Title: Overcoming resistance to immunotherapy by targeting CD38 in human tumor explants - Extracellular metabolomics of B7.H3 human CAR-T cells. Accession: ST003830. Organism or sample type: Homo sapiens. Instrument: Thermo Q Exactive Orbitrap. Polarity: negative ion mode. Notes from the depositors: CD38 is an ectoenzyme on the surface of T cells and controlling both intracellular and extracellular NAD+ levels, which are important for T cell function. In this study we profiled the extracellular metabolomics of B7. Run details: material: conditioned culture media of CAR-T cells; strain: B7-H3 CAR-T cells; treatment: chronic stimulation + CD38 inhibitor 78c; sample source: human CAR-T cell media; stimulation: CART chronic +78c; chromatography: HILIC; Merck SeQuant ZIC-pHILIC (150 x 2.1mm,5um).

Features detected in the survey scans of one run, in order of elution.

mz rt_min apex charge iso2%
138.970 12.22 9.3e5 - -
288.986 12.22 7.9e5 1 -
232.883 12.22 7.6e5 - -
434.825 12.22 3.4e5 - -
338.854 12.22 3.3e5 - -
236.105 12.22 3.0e5 - -
456.807 12.24 1.0e6 - -
85.029 12.24 8.6e5 - -
314.863 12.24 5.6e5 1 32
212.989 12.24 3.6e5 - -
280.890 12.24 2.5e5 - -
358.867 12.24 2.2e5 - -
296.972 12.24 2.1e5 - -
194.935 12.24 2.0e5 - -
320.882 12.24 1.6e5 - -
592.731 12.24 1.5e5 - -
458.802 12.24 1.5e5 - -
293.996 12.30 1.1e6 - -
218.944 12.30 6.8e5 - -
230.999 12.30 3.5e5 - -
238.891 12.30 3.1e5 - -
348.902 12.30 2.3e5 - -
358.840 12.30 1.9e5 - -
402.010 12.30 1.5e5 - -
95.980 12.32 9.9e5 - -
371.974 12.32 5.3e5 - -
80.965 12.32 2.2e5 - -
450.947 12.32 2.1e5 - -
217.947 12.32 2.1e5 - -
374.898 12.32 1.9e5 - -
310.968 12.32 1.5e5 - -
158.934 12.34 2.8e5 - -
260.873 12.34 2.7e5 - -
216.918 12.34 2.1e5 - -
270.925 12.36 3.0e5 - -
205.035 12.36 1.9e5 - -
96.977 12.38 6.7e5 - -
175.024 12.38 3.3e5 - -
137.024 12.38 2.4e5 - -
117.036 12.40 2.0e5 - -
